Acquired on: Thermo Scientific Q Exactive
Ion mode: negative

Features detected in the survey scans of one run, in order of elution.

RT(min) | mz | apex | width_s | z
14.43 | 424.981 | 3.4e5 | 16 | -
14.43 | 722.940 | 3.2e5 | 7 | -
14.43 | 302.902 | 2.5e5 | 13 | -
14.43 | 684.488 | 2.4e5 | 9 | -
14.43 | 260.840 | 1.3e5 | 9 | -
14.45 | 591.991 | 8.9e5 | 21 | 2
14.45 | 444.984 | 8.2e5 | 42 | -
14.45 | 498.956 | 6.3e5 | 7 | -
14.45 | 652.960 | 5.8e5 | 13 | -
14.45 | 686.476 | 5.0e5 | 12 | -
14.45 | 670.949 | 2.7e5 | 8 | -
14.45 | 779.959 | 2.7e5 | 12 | -
14.45 | 674.455 | 1.5e5 | 11 | -
14.48 | 539.957 | 9.1e5 | 12 | -
14.48 | 603.972 | 7.7e5 | 28 | -
14.48 | 755.955 | 5.2e5 | 11 | 2
14.48 | 856.977 | 4.4e5 | 21 | -
14.48 | 674.496 | 4.0e5 | 9 | -
14.48 | 526.924 | 2.8e5 | 5 | -
14.48 | 703.963 | 2.7e5 | 12 | -
14.48 | 651.929 | 1.2e5 | 13 | -
14.50 | 569.005 | 8.3e5 | 29 | -
14.50 | 562.970 | 7.2e5 | 15 | -
14.50 | 673.952 | 6.3e5 | 15 | -
14.50 | 227.086 | 5.7e5 | 23 | -
14.50 | 894.932 | 5.0e5 | 17 | -
14.50 | 570.986 | 4.6e5 | 7 | -
14.50 | 662.961 | 3.8e5 | 5 | -
14.50 | 931.982 | 2.9e5 | 13 | -
14.50 | 504.942 | 1.4e5 | 7 | -
14.50 | 464.935 | 1.3e5 | 9 | -
14.50 | 776.507 | 1.3e5 | 8 | -
14.50 | 681.982 | 1.3e5 | 15 | -
14.52 | 693.974 | 4.5e5 | 16 | -
14.52 | 756.499 | 4.2e5 | 8 | -
14.52 | 727.477 | 3.5e5 | 16 | -
14.52 | 910.991 | 3.3e5 | 8 | -
14.52 | 845.987 | 3.2e5 | 12 | -
14.52 | 633.494 | 3.1e5 | 7 | -
14.52 | 633.452 | 2.9e5 | 12 | -
14.52 | 920.502 | 2.8e5 | 23 | -
14.52 | 581.460 | 2.8e5 | 13 | -
14.52 | 709.978 | 2.5e5 | 13 | -
14.54 | 808.979 | 6.4e5 | 25 | -
14.54 | 849.980 | 4.7e5 | 13 | -
14.54 | 366.964 | 3.7e5 | 21 | -
14.54 | 128.004 | 3.6e5 | 12 | -
14.54 | 705.980 | 1.7e5 | 28 | -
14.54 | 820.960 | 1.7e5 | 15 | -
14.54 | 292.011 | 1.2e5 | 11 | -
14.57 | 767.978 | 8.9e5 | 14 | -
14.57 | 82.003 | 6.2e5 | 38 | -
14.57 | 469.361 | 5.7e5 | 21 | -
14.57 | 918.978 | 5.1e5 | 25 | -
14.57 | 722.982 | 3.9e5 | 19 | -
14.57 | 816.966 | 2.4e5 | 19 | -
14.57 | 694.463 | 1.6e5 | 12 | -
14.57 | 568.985 | 1.6e5 | 17 | -
14.59 | 444.041 | 5.3e5 | 8 | -
14.59 | 429.023 | 1.5e5 | 33 | -
14.59 | 630.029 | 1.3e5 | 9 | -
14.59 | 563.471 | 1.1e5 | 9 | -
14.61 | 645.474 | 5.2e5 | 13 | -
14.61 | 814.016 | 5.2e5 | 24 | 1
14.61 | 526.044 | 4.9e5 | 9 | -
14.61 | 608.046 | 4.6e5 | 9 | -
14.61 | 488.088 | 4.2e5 | 11 | -
14.61 | 696.988 | 4.0e5 | 20 | -
14.61 | 805.527 | 3.1e5 | 20 | -
14.61 | 616.997 | 1.2e5 | 15 | -
14.63 | 570.091 | 7.7e5 | 8 | -
14.63 | 286.991 | 4.5e5 | 7 | -
14.63 | 466.023 | 2.4e5 | 11 | -
14.65 | 920.082 | 7.4e5 | 9 | 1
14.65 | 733.012 | 5.4e5 | 28 | 1
14.65 | 651.009 | 5.0e5 | 40 | -
14.65 | 809.483 | 3.2e5 | 23 | -
14.65 | 212.090 | 2.8e5 | 21 | -
14.65 | 570.008 | 2.7e5 | 8 | -
14.65 | 226.027 | 1.4e5 | 37 | -
14.65 | 899.511 | 1.4e5 | 7 | -
14.67 | 304.860 | 5.1e5 | 11 | -
14.67 | 756.498 | 4.7e5 | 16 | -
14.67 | 981.014 | 3.5e5 | 12 | -
14.67 | 723.024 | 3.3e5 | 12 | -
14.67 | 763.984 | 3.2e5 | 20 | -
14.67 | 604.474 | 3.1e5 | 11 | -
14.67 | 690.050 | 2.4e5 | 7 | -
14.70 | 347.020 | 3.1e5 | 19 | -
14.70 | 896.019 | 3.1e5 | 24 | -
14.72 | 837.999 | 7.5e5 | 25 | -
14.72 | 221.030 | 3.6e5 | 8 | -
14.72 | 846.529 | 3.2e5 | 29 | -
14.72 | 734.963 | 3.2e5 | 14 | -
14.72 | 140.009 | 2.7e5 | 24 | -
14.72 | 200.972 | 1.6e5 | 13 | -
14.74 | 797.000 | 8.9e5 | 12 | -
14.74 | 732.015 | 7.9e5 | 33 | -
14.74 | 764.026 | 7.6e5 | 12 | -
14.74 | 551.436 | 5.0e5 | 12 | -
